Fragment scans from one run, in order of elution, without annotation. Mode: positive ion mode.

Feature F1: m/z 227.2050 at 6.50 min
strong (>30%): 121.1007 135.1176 139.1121 191.1800 209.1909
medium (5-30%): 93.0708 95.0851 97.0648 97.1030 107.0846 109.1008 111.0792 111.1182 115.0719 122.1068 125.0954 129.0877 134.1062 138.1329 140.1165 149.1336 150.1368 153.1271 167.1423 171.1324 187.1501 192.1834 210.1941

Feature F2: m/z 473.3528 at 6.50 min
strong (>30%): 117.0911 125.0973 131.0723 133.0870 155.0973 156.0769 166.0881 169.1977 177.1138 221.1369 265.1114 289.1589 295.6985 309.1924 329.6855 381.2131 421.3438
medium (5-30%): 127.1459 148.0848 239.1546 251.0846 325.2496 340.2153 345.2356 437.2950 453.3272 459.3021 465.3235

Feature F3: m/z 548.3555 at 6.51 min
strong (>30%): 451.3618 468.3896
medium (5-30%): 177.1112 257.2465 283.1695 291.2314 329.2075 330.2114 452.3635 453.3653 469.3939 470.3803 471.2982 473.3430 529.3769 545.3434 546.3452 546.4058
weak (<5%): 133.0920 147.0725 155.0949 176.0094 259.1503 265.1711 324.1855 346.1985 407.3514 506.3066

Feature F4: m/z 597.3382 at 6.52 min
strong (>30%): 517.3715
medium (5-30%): 105.0326 149.0597 163.0762 193.0890 341.0992 518.3762
weak (<5%): 106.0370 133.0906 150.0645 164.0795 178.1179 221.1161 342.1072 369.1247 370.1439 383.2188 399.1463 415.2480 495.2931 495.3891 512.4208 513.4308 515.4155 516.3658 519.3760 520.3771 595.3826

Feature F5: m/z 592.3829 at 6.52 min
strong (>30%): 495.3905 512.4146 513.4176
medium (5-30%): 105.0344 149.0586 163.0740 221.1348 341.1016 496.3895 514.4240 517.3707
weak (<5%): 125.0931 142.0532 150.0680 166.0907 169.1926 193.0837 320.7440 327.2049 345.1028 351.1827 379.9876 418.3065 562.3195 573.4086 589.3628 590.4333 592.3792

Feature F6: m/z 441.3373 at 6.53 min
strong (>30%): 432.8171 433.3217 435.2903
medium (5-30%): 133.0867 210.1201 222.1522 225.0717 232.1267 243.1528 257.2462 265.1682 269.7249 287.1831 340.2057 348.7250 351.2013 366.7842 377.2195 421.3478 422.3494 424.3023 424.8050 425.3174 433.8191 435.7907 438.3821 439.2803 439.8186

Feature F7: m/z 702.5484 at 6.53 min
strong (>30%): 133.0862 163.0746 179.1329 209.1154 214.1478 221.1370 251.0784 271.1536 281.2473 315.1641 329.1805 365.1394 404.2037 486.1107 499.3576 509.4049 514.7542 517.3737 591.3828 605.4265 617.3195 619.3163 619.4305 641.4706 647.3792 685.5068 696.4477 699.2576

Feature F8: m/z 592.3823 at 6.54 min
strong (>30%): 495.3893 512.4141 513.4177
medium (5-30%): 133.0860 348.2270 384.1535 496.3858 514.4257 517.3719 590.4237
weak (<5%): 99.0830 105.0335 146.9596 177.1119 195.1263 239.1516 254.1688 309.0982 315.1429 321.2570 327.2027 328.1928 338.1979 368.1295 509.3870 573.3275 578.3258 589.3829

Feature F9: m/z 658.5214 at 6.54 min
strong (>30%): 561.3976
medium (5-30%): 133.0845 233.0656 265.1609 365.1383 375.2362 543.3857 562.3997 563.4040 641.4828 642.4846
weak (<5%): 135.1143 137.1090 161.1143 173.0546 177.1116 189.0434 193.0435 196.0939 243.1311 445.2720 517.3690 547.2086 559.0993 562.1403 568.8538 577.3752 598.4675

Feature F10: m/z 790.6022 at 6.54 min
strong (>30%): 111.0778 773.5607 774.5670
medium (5-30%): 117.0696 133.0892 157.0868 163.0811 177.1137 221.1403 255.2381 305.2444 315.1112 327.6996 361.1177 427.3617 435.3018 467.2169 488.2126 489.2762 576.8479 591.3524 592.3743 619.3079 671.2798 693.5231 707.4760 783.0082 787.5109

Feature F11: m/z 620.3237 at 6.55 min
strong (>30%): 133.0851 301.2726 371.2283 499.3622 500.3598 539.4145 540.4189
medium (5-30%): 118.9355 123.0136 146.0932 157.0596 199.9698 239.0858 257.2502 265.1601 266.1062 267.1581 283.1142 296.2219 309.1296 315.1924 322.2484 455.3325 501.3649 539.3386 570.7901 575.3066 618.1891

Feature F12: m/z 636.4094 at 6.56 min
strong (>30%): 556.4403
medium (5-30%): 257.2462 337.1064 539.4161 540.4202 557.4443 558.4407 561.3923
weak (<5%): 119.0071 124.9906 134.0925 145.1072 163.1470 175.9856 261.1094 264.1347 313.2153 507.5130 541.4105 555.9727 559.4543 560.4539 575.6451 578.3003 587.4344 604.3132 615.8580 634.4242

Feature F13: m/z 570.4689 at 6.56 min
strong (>30%): 177.1121 371.2296 553.4321 554.4272
medium (5-30%): 133.0898 178.1205 183.2084 199.1262 221.1353 240.1334 243.1528 256.2356 271.2690 279.2104 315.2898 318.2067 331.1818 372.2210 399.2744 403.3327 421.3453 459.2791 475.3611 483.6502 535.4088 536.9924 555.4382 564.3484

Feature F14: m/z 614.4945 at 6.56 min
strong (>30%): 265.1632 415.2538 597.4543 598.4620
medium (5-30%): 101.0578 117.0932 133.0871 145.1000 173.1618 175.1111 199.1262 216.1278 221.1415 231.1928 255.1173 263.2308 271.2607 277.1810 283.1576 319.2239 341.2025 353.2141 420.3379 461.2924 582.3732 606.3823 611.7353 612.4622

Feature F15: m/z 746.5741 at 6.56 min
strong (>30%): 133.0852 649.4534 650.4542 729.5356 730.5377
medium (5-30%): 109.1003 177.1110 221.1413 227.1313 227.2003 273.1542 283.2588 315.2933 316.3022 359.0615 428.1675 451.0210 467.5735 489.7380 503.3189 509.1581 527.3702 543.3890 547.3384 663.3234 685.5094 731.5258 744.5446

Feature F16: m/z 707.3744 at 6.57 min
strong (>30%): 587.4130
medium (5-30%): 207.0551 221.0749 239.0841 243.1258 265.1066 365.1365 366.1378 407.2757 499.3562 543.3835 588.4156 589.4141 604.4079 605.4201 606.4298 607.4297 627.4142 627.4649 703.5361 704.5361
weak (<5%): 126.9408 239.1516 257.0135 282.9603 287.1499 319.2139 603.4024

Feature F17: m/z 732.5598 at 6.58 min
strong (>30%): 133.0864 177.1107 649.4470 650.4642 715.5168 716.5174
medium (5-30%): 117.0975 118.0958 161.1143 191.0844 221.0039 221.1431 243.1590 283.3350 337.2224 365.2209 367.1650 395.2207 399.2585 410.3263 432.8454 459.2750 547.3240 555.3636 561.3990 605.4105 606.4395 730.5317

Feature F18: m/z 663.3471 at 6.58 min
strong (>30%): 239.0859 543.3886 544.3892 583.4400 584.4418 659.5203
medium (5-30%): 142.9398 213.2149 265.1018 283.1108 285.1370 287.1507 309.1349 315.9941 337.1057 338.1138 365.1391 415.2603 451.3758 499.3535 545.3855 548.5302 561.3884 563.3943 642.4923 660.5176 661.4246 661.5211

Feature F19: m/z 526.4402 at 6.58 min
strong (>30%): 133.0866 327.2050 509.4046 510.4069 526.4330
medium (5-30%): 97.0610 113.1344 127.1487 135.1131 161.1163 177.1154 183.2165 206.7788 221.1429 239.1432 261.1480 262.1288 265.1622 271.2600 303.1984 309.1918 315.2895 328.2007 333.1856 370.2419 422.3295 446.2961 511.4201

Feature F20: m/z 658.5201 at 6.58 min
strong (>30%): 561.3948 562.3969 641.4819 642.4852
medium (5-30%): 109.1024 133.0822 161.1219 177.1115 188.1033 207.0505 221.1353 222.1315 233.0679 265.1633 271.2621 307.2588 350.8921 355.1655 365.1321 366.1410 441.2614 459.2725 541.3365 563.3995 577.3801 583.4348 626.3971 656.7202

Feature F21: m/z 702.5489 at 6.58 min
strong (>30%): 605.4236 606.4275
medium (5-30%): 365.1362 587.4110 607.4291 685.5105 686.5140
weak (<5%): 102.0696 107.9653 183.2111 189.0452 207.0534 239.0901 251.1981 271.2646 277.0978 278.1007 283.1023 303.1154 353.2080 354.7273 407.2779 445.2838 503.3030 592.5049 602.4608 608.4077 621.3847

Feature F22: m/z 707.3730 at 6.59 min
strong (>30%): 587.4118 707.3627
medium (5-30%): 365.1342 588.4171 605.4164 607.4301 627.4706
weak (<5%): 133.0886 168.1055 177.1107 239.0911 257.2454 268.2607 309.1256 327.1958 366.1343 393.2048 499.3537 543.3882 603.4103 606.4214 608.4267 627.3942 628.4698 629.4677 687.5112 703.5352 704.5384

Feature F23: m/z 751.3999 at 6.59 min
strong (>30%): 631.4384 632.4406 650.4573 651.4548
medium (5-30%): 184.2189 190.1182 193.0478 221.1390 239.0862 271.1961 283.1121 301.2780 331.1745 383.2109 407.2672 419.2340 451.3021 485.2497 587.4025 588.9243 633.4434 634.4638 649.4522 671.4963 671.7072 747.5629 748.5708 749.3587

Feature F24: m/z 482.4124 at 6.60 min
strong (>30%): 283.1745 465.3778 466.3824
medium (5-30%): 111.1125 117.0868 133.0858 141.1115 163.1089 166.0907 177.1118 183.2079 200.1234 221.1371 250.1404 265.1650 271.2605 284.1554 284.1844 315.2884 338.3550 377.3335 393.2548 399.2602 450.3161 463.3638 467.3774 468.3954 480.2414

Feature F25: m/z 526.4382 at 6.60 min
strong (>30%): 509.4048 510.4059 526.4318
medium (5-30%): 91.0536 103.0401 133.0859 143.1048 145.1024 153.0835 173.1566 175.1137 177.0528 177.1120 183.2083 188.1115 209.1326 235.1195 255.1713 265.1656 309.1926 315.2930 327.2036 328.2097 471.2966 472.2928 505.3073 508.4046 511.4100

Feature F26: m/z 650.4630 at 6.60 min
strong (>30%): 133.0865 141.1116 162.0443 166.1189 183.2137 198.1343 227.0624 234.0489 239.2346 291.1114 321.2319 334.1152 336.2846 337.1046 352.2228 365.1369 382.2191 383.2304 391.2270 396.2450 413.1936 424.3133 450.2950 487.7469 642.5621 648.0316 648.4060 648.9160

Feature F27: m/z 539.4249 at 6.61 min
strong (>30%): 133.0852 177.1123 213.2199 257.2482 301.2728 371.2261 439.2514
medium (5-30%): 111.1165 125.0953 127.1469 134.0895 135.1010 144.0768 169.1928 188.1033 214.2205 221.1376 222.1463 232.1372 239.1475 258.2513 283.1737 309.1921 407.3326 490.3221 498.4905 531.3698 536.3536

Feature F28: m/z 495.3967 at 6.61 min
strong (>30%): 133.0865 177.1134 221.1386 257.2458 327.2028 495.3910
medium (5-30%): 117.0899 127.1496 134.0908 155.0968 169.1947 188.1005 213.2204 227.2333 254.1445 258.2480 265.1653 283.1750 301.2733 384.2334 392.7477 395.2440 395.7328 396.2490 407.3249 444.3117 446.2771 486.3356

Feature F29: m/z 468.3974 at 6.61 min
strong (>30%): 283.1754 451.3624
medium (5-30%): 133.0868 177.1122 214.2264 221.1387 257.2476 284.1790 301.2738 407.3358 452.3652 453.3696
weak (<5%): 105.0708 178.1163 213.2201 217.1491 258.2498 265.1581 302.2770 363.2326 363.3103 370.2304 371.2410 389.2868 411.3043 460.2828 461.8381 462.3344

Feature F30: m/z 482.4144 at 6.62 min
strong (>30%): 133.0860 283.1756 465.3802 466.3838
medium (5-30%): 149.0566 167.9947 175.1317 177.1104 191.0954 221.1462 222.1314 223.0794 251.1949 265.1634 271.2656 284.1819 315.2933 360.1982 382.2037 384.2330 419.3430 431.3136 433.3322 445.7797 446.3022 450.2951 467.3444 467.3787

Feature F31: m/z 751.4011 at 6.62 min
strong (>30%): 631.4476 632.4479 671.4978 747.5681 748.5712
medium (5-30%): 107.0089 124.0809 177.1125 199.1206 221.1382 257.2506 289.1777 294.9401 370.2348 391.2664 527.0507 531.7441 582.2131 585.6048 649.4488 650.4594 651.4680 659.0557 663.5395 747.1998 747.2922 747.9989 749.5682

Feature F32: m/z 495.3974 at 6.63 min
strong (>30%): 133.0853 177.1120 257.2461 301.2745 327.2047 495.3901
medium (5-30%): 113.1313 117.0904 127.1473 169.1957 178.1164 184.2134 199.1206 213.2191 221.1388 222.1416 257.1728 283.1738 302.2816 384.2329 392.7432 395.2268 395.7227 407.3318 444.7852 446.2859 446.7850 486.3224

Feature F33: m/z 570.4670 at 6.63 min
strong (>30%): 553.4283 554.4291
medium (5-30%): 117.0910 127.1463 133.0847 140.0932 177.1122 186.1451 219.1075 255.2381 257.2461 271.2581 296.1807 297.2392 309.1889 315.2906 327.1980 328.2071 331.1925 354.2255 371.2276 372.2312 461.2581 510.7742 520.8569 523.1689 555.4258 556.4481

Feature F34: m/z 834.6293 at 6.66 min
strong (>30%): 127.1514 135.0449 139.0972 141.1683 173.0938 259.1885 265.1655 274.2100 283.2630 341.2711 499.3517 548.0830 657.9331 667.6529 727.9777 737.4958 738.5133 739.5186 796.9727 817.5909 818.5987
medium (5-30%): 133.0878 282.0580 323.2340 345.1469 445.2046 492.3107 517.0344

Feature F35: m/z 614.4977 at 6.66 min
strong (>30%): 221.1365 337.1027 597.4579 598.4590
medium (5-30%): 109.1023 117.0954 139.1465 141.1187 159.1318 177.1109 231.1882 239.1577 243.9439 246.0413 265.1620 271.2558 284.1386 304.9872 309.1945 315.2923 319.2234 327.2029 338.1060 415.2522 416.2579 459.2684 462.1168 599.4399

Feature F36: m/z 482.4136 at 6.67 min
strong (>30%): 283.1747 465.3782 466.3831
medium (5-30%): 123.1172 133.0842 177.1107 192.1137 195.1253 205.1838 221.1362 224.1658 227.2352 239.1504 255.2316 265.1650 271.2640 272.2627 295.2406 413.2634 447.3384 450.2825 464.1707 467.3849 479.2382 480.3635
weak (<5%): 124.8973 175.1333 239.0686

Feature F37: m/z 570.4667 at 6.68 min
strong (>30%): 371.2282 553.4307 554.4321
medium (5-30%): 109.0961 117.0889 128.1533 133.0859 135.0994 141.1093 177.1107 221.1383 245.2219 265.1654 271.2584 283.1811 297.2400 309.1898 327.2010 339.1528 340.2411 343.2622 360.3209 372.2330 446.2206 465.3688 538.8462 539.3447 555.4424

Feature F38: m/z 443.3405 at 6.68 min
strong (>30%): 443.3351
weak (<5%): 141.1077 149.1003 160.1341 165.0827 171.1194 190.1183 199.1459 199.1711 203.0903 210.1113 211.2049 235.0982 238.0368 241.1555 255.2381 271.2485 273.2759 279.2271 320.2279 342.9639 422.2927 423.1634 423.3349 441.3093 441.3501

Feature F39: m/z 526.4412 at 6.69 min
strong (>30%): 327.2019 509.4031
medium (5-30%): 115.1095 117.0926 133.0850 177.1128 183.2066 221.1383 239.1488 265.1630 271.2603 315.2857 328.2024 329.2037 465.3834 466.3856 494.2976 510.4048 511.4178
weak (<5%): 200.1289 211.0344 243.1481 406.2606 411.2568 428.2578 436.7835 493.3213 520.6707

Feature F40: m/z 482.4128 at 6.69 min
strong (>30%): 133.0856 283.1751 465.3770 466.3842
medium (5-30%): 117.0919 125.1284 127.1492 131.0684 137.1043 146.0931 157.1043 177.1122 183.2067 210.1227 221.1352 239.1452 265.2667 271.2672 284.1790 287.2031 315.2827 323.1195 353.2159 361.2119 420.1910 462.2962 467.3769 482.4066

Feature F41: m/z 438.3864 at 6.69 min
strong (>30%): 239.1504 421.3524 422.3560
medium (5-30%): 123.0069 133.0872 135.0818 177.1077 195.1246 205.0669 209.1526 210.0276 221.1349 240.1487 315.2911 332.1519 337.2039 337.8102 353.1673 359.3138 368.3009 377.1287 388.3026 395.1731 418.1639 423.2613 423.3515
weak (<5%): 436.3011

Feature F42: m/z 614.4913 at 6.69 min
strong (>30%): 597.4561 614.4821
medium (5-30%): 133.0867 221.1358 255.2320 265.1717 271.2663 315.2889 415.2543 416.2555 598.4591 599.4690
weak (<5%): 123.1172 127.1481 134.0832 167.0734 177.1116 183.2072 188.1032 309.1880 311.2583 321.2389 322.2803 325.2002 327.1977 479.2832 567.4506 612.4420

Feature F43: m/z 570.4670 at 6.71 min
strong (>30%): 133.0868 255.2308 371.2280 553.4299 554.4341
medium (5-30%): 123.0488 137.0624 137.1323 143.0715 177.1141 221.1414 227.2422 256.2390 257.2366 267.1684 271.2648 309.1902 315.2868 327.2061 373.2407 398.2738 510.4163 555.4267 564.3474
weak (<5%): 178.1125 283.1789 407.2872 438.2350

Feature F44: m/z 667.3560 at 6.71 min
strong (>30%): 325.1977 326.2019 365.1362 366.1381 664.4677
medium (5-30%): 149.1366 152.0791 156.0719 166.9450 200.1290 201.0920 227.2212 228.2022 233.0709 245.1751 257.2493 261.1222 266.1710 283.2596 291.1859 304.2377 307.2622 343.1700 367.1374 367.2019 616.8845 663.4637 665.4744

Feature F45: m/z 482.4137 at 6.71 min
strong (>30%): 283.1755 465.3786 466.3815
medium (5-30%): 109.0649 119.0851 133.0840 140.1167 141.1612 146.0907 169.0968 177.1138 183.2113 195.1706 231.1731 239.1442 240.1179 247.1684 251.2011 251.2295 271.2653 284.1820 315.2885 384.2334 444.3116 445.2424 465.4564 467.3843 480.3895

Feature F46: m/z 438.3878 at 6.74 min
strong (>30%): 239.1485 421.3520
medium (5-30%): 127.1483 133.0874 134.0925 155.0999 177.1123 195.1253 198.0476 221.1396 240.1518 315.2838 355.2861 356.2799 422.3566 423.3644
weak (<5%): 97.0669 178.1146 189.1109 199.1173 217.1931 219.1223 222.9708 228.2406 270.2149 299.1891 355.1731 436.2504

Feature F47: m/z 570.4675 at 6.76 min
strong (>30%): 371.2274 553.4338 554.4340
medium (5-30%): 123.1152 127.1471 133.0861 151.1124 177.1124 221.1310 222.1435 271.2654 283.1775 289.1632 315.2887 372.2324 510.4110 555.4280
weak (<5%): 125.1352 134.0888 135.1029 183.2103 266.1746 272.2615 327.2054 398.2942 420.2773 466.3936 509.4077

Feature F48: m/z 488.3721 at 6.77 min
strong (>30%): 95.0533 103.0422 117.1020 123.0777 131.0004 145.1026 153.0862 173.1228 183.0068 189.1219 195.1237 197.1256 199.1152 215.1792 224.0976 229.2158 233.1607 243.1717 249.1763 251.1763 256.9341 263.1795 285.1789 295.6954 310.1270 351.2501 354.2373 486.2893

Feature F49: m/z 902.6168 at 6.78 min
strong (>30%): 255.2320 256.2372 902.6089
medium (5-30%): 127.0775 133.0862 218.1817 226.1109 255.2859 257.2400 270.9803 283.2662 332.1632 387.1678 393.2146 399.3171 497.3828 501.2461 529.3219 546.2745 583.2308 638.1353 722.9395 748.0211 772.8007 827.5452 885.5858 887.5740 895.5001

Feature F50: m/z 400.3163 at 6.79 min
strong (>30%): 185.0810 259.1554 400.3123
medium (5-30%): 93.0680 111.0077 129.0182 129.0552 139.0016 157.0133 177.1111 187.0959 189.1684 191.1450 193.0878 213.0766 217.0342 228.0523 252.1539 255.2396 259.2080 260.1563 269.1408 273.1001 305.1577 329.1619 398.1789
weak (<5%): 361.2121 398.2777

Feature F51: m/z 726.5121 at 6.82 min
strong (>30%): 255.2326 709.4741
medium (5-30%): 133.0877 141.1153 171.1376 177.1110 193.1236 256.2316 263.1566 282.2517 283.2633 284.2680 327.1959 365.1352 383.1806 383.2266 449.2452 602.3354 609.7111 650.3975 675.4637 708.4741 710.4730 716.9644 717.4766 717.9818 719.4520 724.4709

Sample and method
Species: Homo sapiens
Mass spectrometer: maXis
Material: skin swab
Study: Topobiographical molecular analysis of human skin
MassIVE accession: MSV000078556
